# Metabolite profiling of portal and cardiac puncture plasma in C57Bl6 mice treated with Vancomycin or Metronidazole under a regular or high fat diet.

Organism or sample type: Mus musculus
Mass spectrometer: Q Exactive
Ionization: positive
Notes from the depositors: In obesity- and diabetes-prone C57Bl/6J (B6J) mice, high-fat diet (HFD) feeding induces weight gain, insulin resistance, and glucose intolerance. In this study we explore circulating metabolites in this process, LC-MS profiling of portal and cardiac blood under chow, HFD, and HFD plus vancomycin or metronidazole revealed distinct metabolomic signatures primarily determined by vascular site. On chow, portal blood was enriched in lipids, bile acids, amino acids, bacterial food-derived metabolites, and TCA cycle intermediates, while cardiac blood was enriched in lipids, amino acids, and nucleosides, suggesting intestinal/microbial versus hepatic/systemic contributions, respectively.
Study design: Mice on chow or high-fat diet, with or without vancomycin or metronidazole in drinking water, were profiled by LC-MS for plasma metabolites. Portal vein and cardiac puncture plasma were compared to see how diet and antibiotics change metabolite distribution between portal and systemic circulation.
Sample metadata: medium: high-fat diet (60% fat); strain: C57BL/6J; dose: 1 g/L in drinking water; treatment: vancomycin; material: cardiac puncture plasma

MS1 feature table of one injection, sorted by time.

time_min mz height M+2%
9.19 104.106 2.7e5 -
9.20 673.405 3.0e5 -
9.20 118.082 1.9e5 -
9.20 243.181 3.0e5 -
9.22 84.959 6.4e5 -
9.22 112.086 2.6e5 -
9.22 229.117 3.1e5 -
9.23 140.105 1.1e6 -
9.23 173.077 3.1e5 -
9.25 174.134 4.8e5 -
9.25 217.153 2.5e5 -
9.26 84.959 6.8e5 -
9.27 650.390 3.6e5 -
9.28 162.111 2.9e6 -
9.28 140.606 1.2e6 -
9.28 111.038 7.2e5 -
9.28 279.202 6.3e5 -
9.28 694.917 5.8e5 -
9.28 122.546 5.5e5 -
9.28 241.029 4.6e5 -
9.28 102.033 3.4e5 -
9.28 140.603 2.5e5 -
9.28 396.280 1.9e5 -
9.29 95.060 3.3e5 -
9.29 113.090 3.1e5 -
9.29 158.091 2.7e5 -
9.29 197.100 1.5e6 -
9.29 371.210 4.7e5 -
9.29 277.080 1.9e5 -
9.30 349.228 2.9e6 2
9.30 650.892 2.8e5 -
9.30 259.069 1.8e5 -
9.31 176.115 1.4e6 -
9.31 694.415 6.9e5 -
9.31 84.959 5.4e5 -
9.31 177.122 3.2e5 -
9.31 130.097 4.7e5 -
9.31 245.074 3.5e5 -
9.31 468.956 2.9e5 -
9.32 287.140 1.5e6 -
9.32 144.101 2.1e5 -
9.33 189.133 2.8e5 -
9.33 75.100 4.7e5 -
9.36 322.152 3.8e5 -
9.38 110.071 1.1e6 -
9.38 240.027 2.5e5 -
9.38 175.112 1.8e5 -
9.39 148.042 3.1e6 5
9.39 200.040 2.1e5 -
9.39 111.055 2.0e5 -
9.41 157.073 3.3e5 -
9.41 178.058 2.7e6 -
9.42 89.107 8.3e5 -
9.43 116.070 2.2e6 -
9.43 716.428 5.1e5 -
9.43 155.078 2.0e5 -
9.44 115.086 6.9e5 -
9.44 212.102 6.6e5 -
9.44 483.631 3.8e5 -
9.44 135.101 2.7e5 -
9.45 140.067 2.4e5 -
9.45 89.107 2.0e6 -
9.46 84.959 4.3e5 -
9.46 122.546 1.8e5 -
9.46 130.085 2.8e5 -
9.46 75.099 5.0e5 -
9.46 163.143 2.3e5 -
9.47 72.080 1.4e6 -
9.47 89.107 2.1e6 -
9.49 84.959 3.7e5 -
9.50 129.101 1.3e6 -
9.50 194.031 2.3e5 -
9.51 110.071 6.2e5 -
9.51 221.148 2.6e5 -
9.51 128.070 2.0e5 -
9.51 116.070 2.0e6 -
9.51 132.076 6.7e5 -
9.51 694.415 3.4e5 -
9.52 118.085 2.8e6 -
9.53 131.089 3.0e6 -
9.53 129.101 2.7e6 -
9.53 191.075 9.3e5 -
9.53 170.097 6.5e5 -
9.53 231.064 6.3e5 -
9.53 185.068 5.8e5 -
9.53 477.267 2.2e5 -
9.54 171.148 7.1e5 -
9.54 359.161 3.0e5 -
9.54 521.231 2.0e5 -
9.54 176.115 1.8e5 -
9.54 498.307 5.3e5 -
9.54 84.080 3.0e6 -
9.54 738.441 3.3e5 -
9.54 499.249 2.9e5 -
9.54 101.107 2.4e5 -
9.55 293.216 2.8e5 -
9.55 694.917 2.3e5 -
9.55 248.111 3.2e5 -
9.56 204.133 1.1e6 -
9.56 170.091 6.2e5 -
9.57 226.115 4.6e5 -
9.57 498.641 4.4e5 -
9.57 205.153 2.0e5 -
9.58 163.132 7.7e5 -
9.58 195.122 7.0e5 -
9.58 217.153 2.4e5 -
9.59 126.102 1.5e6 -
9.60 118.064 2.2e5 -
9.61 246.154 5.4e5 -
9.61 203.138 3.1e5 -
9.63 109.075 5.6e5 -
9.63 118.086 1.7e6 -
9.64 122.071 2.1e5 -
9.65 109.075 9.0e5 -
9.65 127.099 2.3e5 -
9.65 716.428 2.2e5 -
9.66 144.101 8.7e5 -
9.67 109.075 7.0e5 -
9.68 167.012 1.8e6 -
9.68 188.127 1.0e6 -
9.68 84.959 3.2e5 -
9.68 102.127 2.8e6 -
9.68 512.982 4.5e5 -
9.69 144.101 1.6e6 -
9.69 118.085 1.3e6 -
9.69 144.047 2.8e5 -
9.70 122.071 1.3e6 -
9.76 118.085 1.1e6 -
9.76 162.111 6.8e5 -
9.81 174.159 4.4e5 -
9.81 527.992 2.6e5 -
9.81 498.307 2.0e5 -
9.82 167.012 1.4e6 -
9.82 413.128 2.6e5 -
9.82 435.110 1.9e5 -
9.83 527.658 3.8e5 -
9.83 148.042 8.4e5 4
9.84 118.085 8.8e5 -
9.85 204.146 1.9e5 -
9.86 75.100 4.4e5 -
9.87 128.070 1.9e5 -
9.87 171.148 8.0e5 -
9.88 158.026 1.0e6 -
9.88 84.959 2.9e5 -
9.92 167.012 1.4e6 -
9.92 276.153 2.3e5 -
9.92 542.333 2.3e5 -
9.93 227.112 1.0e6 -
9.96 241.153 1.0e6 -
9.96 373.216 1.8e5 -
9.98 118.085 7.4e5 -
10.01 132.101 2.4e5 -
10.02 118.086 6.6e5 -
10.05 171.148 5.9e5 -
10.06 118.085 6.4e5 -
10.07 171.148 6.3e5 -
10.08 102.127 2.7e6 -
10.08 167.012 1.3e6 -
10.08 128.070 1.9e5 -
10.09 192.073 2.2e5 -
10.09 102.127 2.7e6 -
10.10 163.132 6.8e5 -
10.10 124.086 1.9e5 -
10.13 161.127 3.9e5 -
10.16 84.959 2.3e5 -
10.18 357.210 4.8e5 2
10.22 231.169 2.3e5 -
10.24 171.148 6.0e5 -
10.30 177.122 3.2e5 -
10.31 118.064 1.8e5 -
10.33 75.099 4.7e5 -
10.33 188.114 1.8e5 -
10.34 118.085 4.9e5 -
10.36 118.085 4.5e5 -
10.37 230.156 9.1e5 -
10.40 113.107 1.3e6 -
10.41 171.148 5.9e5 -
10.41 163.132 6.9e5 -
10.44 128.070 2.0e5 -
10.48 118.085 4.3e5 -
10.50 173.077 3.6e5 -
10.51 163.132 6.9e5 -
10.53 118.085 4.2e5 -
10.55 118.085 4.4e5 -
10.55 132.101 2.3e5 -
10.59 171.148 6.2e5 -
10.61 118.085 4.4e5 -
10.61 104.106 4.0e5 -
10.61 296.064 2.4e5 10
10.63 121.068 6.9e5 -
10.63 75.100 4.2e5 -
10.64 263.109 1.8e5 -
10.64 158.026 1.1e6 -
10.64 118.086 4.3e5 -
10.67 176.127 2.3e5 -
10.69 118.085 4.1e5 -
10.69 260.195 2.9e5 -
10.73 167.012 9.5e5 -
10.77 171.148 6.0e5 -
10.80 102.127 2.6e6 -
